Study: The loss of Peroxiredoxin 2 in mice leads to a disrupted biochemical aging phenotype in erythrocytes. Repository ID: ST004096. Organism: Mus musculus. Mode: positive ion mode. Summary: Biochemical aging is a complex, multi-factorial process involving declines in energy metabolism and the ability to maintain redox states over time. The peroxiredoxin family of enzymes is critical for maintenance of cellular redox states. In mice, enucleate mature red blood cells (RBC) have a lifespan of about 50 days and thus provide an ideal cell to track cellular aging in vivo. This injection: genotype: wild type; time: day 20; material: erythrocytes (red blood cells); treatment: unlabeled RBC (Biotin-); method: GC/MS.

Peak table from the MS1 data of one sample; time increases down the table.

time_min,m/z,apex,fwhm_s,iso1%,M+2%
11.62,69.1,1.6e5,1,-,-
11.62,65.1,1.4e5,1,-,-
11.62,89.2,1.2e5,1,-,-
11.62,146.4,1.1e5,2,-,-
11.62,106.1,1.1e5,1,-,-
11.62,67.0,9.2e4,1,-,-
11.62,209.2,8.7e4,2,-,-
11.62,68.3,8.6e4,1,-,-
11.62,119.7,7.1e4,2,-,-
11.63,71.1,2.6e5,1,-,-
11.63,104.1,2.4e5,1,-,-
11.63,134.1,1.4e5,1,-,-
11.63,117.1,1.3e5,1,-,-
11.63,119.1,1.2e5,2,-,-
11.63,79.2,1.0e5,2,-,-
11.63,103.1,1.0e5,1,-,-
11.63,77.1,1.0e5,2,-,-
11.63,114.9,7.1e4,2,-,-
11.63,67.2,6.8e4,2,-,-
11.63,64.3,6.6e4,2,-,-
11.63,76.2,6.6e4,2,-,-
11.63,315.1,6.4e4,1,24,-
11.63,116.8,1.4e5,2,-,-
11.63,299.2,8.4e4,1,-,-
11.63,66.1,8.0e4,1,-,-
11.63,56.0,6.7e4,1,-,-
11.67,145.7,7.2e4,1,-,-
11.67,208.9,6.7e4,1,-,-
11.69,146.7,1.2e5,2,-,-
11.69,133.1,8.2e4,2,-,-
11.72,147.9,8.7e4,2,-,-
11.72,148.3,7.4e4,3,-,-
11.75,74.9,2.2e5,2,-,-
11.75,206.3,7.1e4,2,-,-
11.76,281.2,1.1e5,4,-,-
11.76,149.2,6.7e4,1,-,-
11.76,206.7,8.2e4,1,-,-
11.78,327.3,6.6e4,2,-,-
11.79,74.5,8.2e4,2,-,-
11.80,148.1,7.2e4,5,-,-
11.81,193.2,6.9e4,2,-,-
11.81,96.1,6.8e4,2,-,-
11.82,206.4,8.7e4,3,-,-
11.82,93.0,9.6e4,1,-,-
11.83,208.2,1.5e5,3,-,-
11.83,72.2,8.3e4,2,-,-
11.83,59.1,7.4e4,1,-,-
11.85,74.1,6.7e4,2,-,-
11.85,299.4,6.9e4,3,-,-
11.87,209.1,8.7e4,2,-,-
11.88,299.1,9.6e4,6,-,-
11.89,96.1,8.9e4,1,-,-
11.89,55.1,7.5e4,1,-,-
11.89,205.8,7.0e4,2,-,-
11.93,297.5,7.9e4,1,-,-
11.93,133.1,6.7e4,3,-,-
11.93,299.2,2.7e5,1,28,14
11.93,211.2,1.3e5,1,16,-
11.93,217.2,6.5e4,2,-,-
11.95,280.7,8.1e4,2,-,-
11.95,56.1,1.4e5,1,-,-
11.96,77.1,8.5e4,3,-,-
11.96,55.2,6.9e4,1,-,-
11.98,146.7,2.0e5,5,-,-
11.98,206.4,7.3e4,1,-,-
11.99,95.0,6.8e4,2,-,-
12.00,132.8,6.6e4,2,-,-
12.01,221.0,1.3e5,1,-,-
12.01,191.2,1.3e5,2,-,-
12.01,281.2,1.2e5,3,-,-
12.02,211.1,2.0e5,1,13,12
12.02,315.2,1.5e5,2,20,25
12.02,191.0,1.2e5,4,-,-
12.02,145.9,8.7e4,1,-,-
12.02,227.1,8.5e4,1,-,-
12.02,243.2,8.3e4,1,-,-
12.02,342.9,6.4e4,2,-,-
12.02,342.3,1.8e5,1,37,25
12.02,129.1,7.8e4,1,-,-
12.02,217.2,7.6e4,2,-,-
12.03,226.8,9.9e4,2,-,-
12.04,193.0,7.0e4,3,-,-
12.05,68.2,1.0e5,1,-,-
12.05,133.1,8.5e4,3,-,-
12.05,135.0,7.1e4,2,-,-
12.05,337.4,6.5e4,1,-,-
12.05,93.0,9.4e4,2,-,-
12.05,206.4,7.2e4,4,-,-
12.06,77.1,1.0e5,3,-,-
12.06,96.2,9.1e4,3,-,-
12.06,82.2,7.0e4,1,-,-
12.06,56.2,6.6e4,2,-,-
12.07,55.2,2.9e5,1,-,-
12.07,339.3,2.5e5,1,-,-
12.07,67.1,1.7e5,2,-,-
12.07,69.1,1.7e5,1,-,-
12.07,81.1,1.4e5,2,-,-
12.07,95.2,1.1e5,3,-,-
12.07,145.2,1.1e5,2,-,-
12.07,116.3,1.0e5,3,-,-
12.07,84.1,8.5e4,1,-,-
12.07,54.2,8.2e4,3,-,-
12.07,79.0,7.2e4,1,-,-
12.07,98.3,7.1e4,1,-,-
12.07,57.2,7.0e4,2,-,-
12.07,83.1,7.0e4,1,-,-
12.07,72.2,1.5e5,2,-,-
12.07,74.2,1.4e5,4,-,-
12.08,146.5,1.1e5,1,-,-
12.09,206.0,7.8e4,2,-,-
12.10,217.3,7.8e4,3,-,-
12.10,205.4,8.0e4,2,-,-
12.12,209.1,9.2e4,2,-,-
12.13,86.3,7.0e4,2,-,-
12.14,193.2,6.5e4,1,-,-
12.15,217.2,1.2e5,2,21,-
12.15,299.0,1.8e5,2,-,-
12.15,315.1,1.5e5,1,29,-
12.15,70.1,1.0e5,1,-,-
12.15,56.3,8.3e4,1,-,-
12.15,98.1,8.0e4,1,-,-
12.16,131.2,2.6e5,1,-,-
12.16,116.2,2.6e5,1,-,-
12.16,133.1,1.8e5,1,12,19
12.16,69.1,1.6e5,2,-,-
12.16,57.1,1.5e5,1,-,-
12.16,130.2,1.2e5,1,-,-
12.16,72.1,1.2e5,2,-,-
12.16,297.2,1.0e5,1,32,-
12.16,95.2,1.0e5,1,-,-
12.16,201.1,1.0e5,1,-,-
12.16,299.4,8.6e4,1,-,-
12.16,96.9,7.1e4,2,-,-
12.16,83.2,6.7e4,1,-,-
12.16,68.3,6.6e4,1,-,-
12.16,191.2,9.7e4,5,-,-
12.16,71.4,6.6e4,3,-,-
12.18,281.1,1.3e5,1,-,-
12.18,193.2,9.7e4,1,-,-
12.19,77.0,8.7e4,3,-,-
12.20,142.2,6.6e4,1,-,-
12.20,144.1,2.9e5,1,-,-
12.20,116.1,2.5e5,1,-,-
12.20,174.2,2.2e5,1,16,-
12.20,156.2,1.5e5,1,20,25
12.20,142.4,1.1e5,2,-,-
12.20,115.1,8.9e4,1,-,-
12.20,170.2,8.2e4,1,-,-
12.20,160.2,7.8e4,1,-,-
12.20,172.1,7.1e4,1,-,-
12.20,221.1,6.9e4,2,-,-
12.20,86.3,6.5e4,2,-,-
12.20,206.2,8.7e4,3,-,-
12.23,130.3,7.5e4,1,-,-
12.23,204.2,1.3e5,1,-,-
12.23,129.1,9.7e4,1,-,-
12.23,205.3,8.9e4,2,-,-
12.23,387.1,8.6e4,1,41,-
12.23,217.2,6.8e4,3,-,-
12.24,72.6,2.6e5,2,-,-
12.24,96.1,1.1e5,1,-,-
12.24,206.0,7.3e4,3,-,-
12.26,221.1,6.7e4,2,-,-
12.28,149.1,7.8e4,5,-,-
12.29,59.1,7.1e4,2,-,-
12.30,146.2,7.3e4,1,-,-
12.32,77.0,8.5e4,3,-,-
12.32,133.0,7.0e4,6,-,-
12.33,282.2,7.4e4,2,-,-
12.34,299.1,9.3e4,3,-,-
12.35,93.1,8.5e4,2,-,-
12.35,206.4,9.2e4,2,-,-
12.36,147.1,3.0e5,7,-,-
12.36,204.1,1.3e5,2,-,-
12.38,280.9,1.0e5,2,-,-
12.38,191.1,8.7e4,2,-,-
12.40,193.2,7.3e4,2,21,-
12.41,299.2,1.3e5,1,31,-
12.41,129.0,6.7e4,2,-,-
12.41,105.1,3.1e5,1,-,-
12.41,71.1,1.9e5,1,-,-
12.41,78.2,1.2e5,1,-,-
12.41,77.1,1.1e5,1,-,-
12.41,301.1,1.0e5,1,-,-
12.41,134.2,9.4e4,1,-,-
12.41,83.0,6.6e4,1,-,-
12.42,90.3,2.8e5,2,-,-
12.42,104.0,2.0e5,1,-,-
12.42,69.1,1.9e5,1,-,-
12.42,56.2,1.6e5,1,-,-
12.42,89.3,1.0e5,1,-,-
12.42,79.2,1.0e5,2,-,-
12.42,70.1,9.9e4,1,-,-
12.42,102.9,9.5e4,1,-,-
12.42,65.2,9.2e4,1,-,-
12.42,106.0,9.0e4,2,-,-
12.42,119.0,9.0e4,1,-,-
12.42,117.1,8.8e4,1,-,-
12.42,66.9,8.0e4,1,-,-
12.42,131.3,7.3e4,1,-,-
12.42,97.2,7.2e4,1,-,-
12.42,221.1,7.1e4,1,-,-
12.42,84.3,6.7e4,1,-,-
12.42,118.2,6.5e4,1,-,-
12.42,55.0,2.1e5,2,-,-
12.42,89.9,1.3e5,2,-,-
12.42,116.2,6.6e4,1,-,-
12.43,147.2,2.8e5,3,-,-
12.43,146.3,7.7e4,2,-,-
12.44,129.0,6.6e4,1,-,-
12.45,72.6,2.3e5,3,-,-
12.47,95.8,8.5e4,2,-,-
12.47,341.1,7.5e4,4,-,-
12.47,206.4,1.3e5,1,-,-
12.48,281.1,2.3e5,2,-,-
12.48,148.2,1.0e5,1,-,-
12.48,146.3,9.1e4,3,-,-
12.48,221.1,7.2e4,2,-,-
12.48,355.3,6.4e4,2,-,-
12.50,133.1,1.1e5,2,-,-
12.51,299.1,2.6e5,1,-,-
12.51,387.3,2.2e5,1,15,-
12.51,86.1,1.4e5,1,-,-
12.51,300.0,1.0e5,1,-,-
12.51,128.9,8.7e4,1,-,-
12.51,72.1,8.4e4,2,-,-
12.51,315.2,7.9e4,1,-,-
12.51,357.1,6.5e4,1,22,-
12.51,147.2,3.0e5,3,-,-
12.51,132.4,6.6e4,2,-,-
12.52,217.2,1.9e5,1,-,-
12.52,206.2,1.6e5,1,-,-
12.52,205.2,1.4e5,1,-,-
12.52,387.0,8.2e4,2,41,-
12.52,192.2,6.9e4,1,-,-
12.53,298.8,6.6e4,1,-,-
12.57,69.1,1.7e5,3,-,-
12.57,70.0,1.1e5,1,-,-
12.57,97.0,1.1e5,1,-,-
12.57,190.4,7.9e4,1,-,-
12.57,117.2,7.7e4,1,-,-
12.57,83.1,7.3e4,2,-,-
12.57,297.8,6.8e4,1,-,-
12.58,203.4,3.1e5,1,-,-
12.58,55.1,2.5e5,2,-,-
12.58,357.3,2.1e5,1,37,19
12.58,315.2,2.1e5,2,-,-
12.58,133.1,2.0e5,2,-,-
12.58,189.1,1.8e5,1,-,-
12.58,298.6,1.5e5,2,-,-
12.58,56.2,1.5e5,1,-,-
12.58,57.1,1.2e5,2,-,-
12.58,83.2,1.1e5,2,-,-
12.58,265.3,1.1e5,1,21,-
12.58,370.2,9.8e4,1,41,-
12.58,84.1,9.7e4,1,-,-
12.58,305.2,9.3e4,2,-,-
12.58,317.1,8.9e4,1,-,-
12.58,111.0,8.6e4,3,-,-
12.58,316.2,8.5e4,2,-,-
12.58,314.1,8.3e4,2,-,-
12.58,116.3,6.5e4,1,-,-
12.58,72.2,2.6e5,1,-,-
12.58,271.3,1.2e5,1,-,-
12.58,103.0,1.1e5,2,-,-
12.58,211.0,1.1e5,2,-,-
12.58,243.2,9.8e4,1,23,-
12.58,345.2,9.4e4,1,-,-
12.58,190.0,8.9e4,1,-,-
12.58,80.9,8.8e4,2,-,-
12.58,386.2,8.2e4,2,-,-
12.58,127.1,7.3e4,1,-,-
12.58,59.1,7.2e4,3,-,-
12.58,71.2,7.2e4,3,-,-
12.58,68.1,6.8e4,1,-,-
12.58,297.3,6.8e4,1,-,-
12.58,54.2,6.5e4,2,-,-
12.58,201.4,6.5e4,1,-,-
12.59,192.2,9.1e4,2,-,-
12.59,79.1,3.2e5,1,-,-
12.59,67.1,2.8e5,1,-,-
12.59,117.1,2.2e5,1,-,-
12.59,93.1,2.1e5,1,-,-
12.59,91.3,1.7e5,2,-,-
12.59,105.1,1.2e5,1,-,-
12.59,92.2,1.2e5,1,-,-
12.59,146.2,1.1e5,3,-,-
12.59,106.2,1.0e5,1,-,-
12.59,66.0,8.9e4,1,-,-
12.59,107.2,7.7e4,1,-,-
12.59,78.1,7.2e4,2,-,-
12.59,150.1,7.0e4,2,-,-
12.60,91.0,2.0e5,2,-,-
12.60,80.2,1.9e5,1,-,-
12.60,119.2,1.1e5,2,-,-
12.60,120.1,7.9e4,1,-,-
12.60,121.1,7.7e4,1,-,-
12.60,81.2,7.6e4,1,-,-
12.60,118.1,7.0e4,2,-,-
12.62,258.2,2.9e5,2,-,-
12.63,259.2,1.0e5,1,-,-
12.63,257.4,7.5e4,1,-,-
12.64,206.6,1.9e5,3,-,-
12.64,193.1,8.3e4,4,-,-
12.64,340.8,7.7e4,1,-,-
12.65,311.2,8.1e4,3,-,-
12.66,129.2,6.7e4,4,-,-
12.67,54.9,7.5e4,1,-,-
12.67,341.1,6.6e4,6,-,-
12.67,203.9,1.1e5,1,-,-
12.68,96.1,8.8e4,4,-,-
12.69,146.6,8.5e4,2,-,-
12.70,221.2,7.8e4,3,-,-
12.70,77.2,6.9e4,2,-,-
12.71,57.1,8.8e4,1,-,-
12.71,95.4,7.4e4,1,-,-
12.71,299.2,1.1e5,2,-,-
12.72,318.2,8.0e4,2,-,-
12.72,341.1,1.1e5,2,30,-
12.72,146.4,8.6e4,1,-,-
12.73,206.2,7.4e4,3,-,-
12.76,96.1,9.1e4,2,-,-
12.76,77.0,7.0e4,2,-,-
12.76,67.1,6.6e4,1,-,-
12.77,69.2,6.4e4,2,-,-
12.77,146.7,2.2e5,4,-,-
12.77,283.0,8.3e4,3,-,-
12.78,191.1,1.2e5,3,-,-
12.78,206.2,1.1e5,2,-,-
12.79,74.1,1.0e5,5,-,-
12.79,204.2,6.9e4,3,-,-
12.81,72.3,1.3e5,5,-,-
12.81,341.1,8.7e4,2,-,-
12.81,131.0,7.4e4,2,-,-
12.82,193.1,8.2e4,2,-,-
12.82,95.0,6.8e4,1,-,-
12.82,282.2,7.6e4,6,-,-
12.84,191.2,9.5e4,2,-,-
12.85,74.1,1.2e5,2,-,-
12.85,299.1,1.0e5,2,29,-
12.86,204.2,2.5e5,1,-,-
12.86,192.3,8.8e4,1,-,-
12.86,246.3,7.5e4,1,-,-
12.86,217.3,7.1e4,1,-,-
12.86,55.2,6.8e4,2,-,-
12.86,245.2,1.4e5,1,-,-
12.86,205.2,7.7e4,2,-,-
12.86,149.1,6.9e4,2,-,-
12.86,117.1,8.6e4,1,-,-
12.86,355.4,6.8e4,1,-,-
12.88,209.1,1.1e5,1,-,-
12.89,221.2,1.5e5,1,24,-
12.89,355.1,7.6e4,2,-,-
12.91,341.0,6.9e4,2,-,-
12.92,191.0,9.2e4,2,-,-
12.93,132.8,8.8e4,3,-,-
12.95,93.0,7.5e4,2,-,-
12.97,148.2,1.1e5,2,-,-
12.97,204.2,1.0e5,1,-,-
12.98,205.3,8.4e4,2,-,-
12.98,149.1,6.7e4,2,-,-
13.00,206.2,1.0e5,4,-,-
13.00,55.2,9.3e4,2,-,-
13.00,282.1,8.6e4,2,-,-
13.00,220.2,6.5e4,2,-,-
13.01,191.2,1.1e5,2,-,-
13.01,341.1,8.9e4,2,-,-
13.01,96.0,7.4e4,3,-,-
13.03,209.4,1.0e5,1,-,-
13.03,96.6,6.7e4,2,-,-
13.04,72.3,1.3e5,2,-,-
13.04,193.2,8.8e4,2,-,-
13.05,146.3,7.3e4,3,-,-
13.05,299.2,8.6e4,11,-,-
13.06,267.1,7.2e4,3,-,-
13.07,133.3,2.0e5,2,-,-
13.07,106.1,1.2e5,1,-,-
13.07,77.1,1.0e5,1,-,-
13.07,103.1,8.7e4,2,-,-
13.07,118.1,8.7e4,1,-,-
13.07,54.3,7.4e4,2,-,-
13.07,84.9,6.8e4,2,-,-
13.07,90.1,3.1e5,1,-,-
13.07,105.2,3.1e5,1,-,-
13.07,104.2,2.7e5,1,-,-
13.07,69.1,1.9e5,1,-,-
13.07,56.1,1.4e5,1,-,-
13.07,119.1,1.4e5,1,-,-
13.07,134.2,1.4e5,1,-,-
13.07,329.5,1.2e5,1,-,-
13.07,116.9,1.2e5,1,-,-
13.07,67.2,9.3e4,1,-,-
13.07,78.1,9.2e4,2,-,-
13.07,79.1,8.8e4,1,-,-
13.07,65.0,7.3e4,1,-,-
13.07,328.2,7.3e4,1,-,-
13.07,70.0,7.2e4,1,-,-
13.08,85.2,7.9e4,1,-,-
13.08,220.8,8.4e4,2,-,-
13.09,190.7,7.1e4,2,-,-
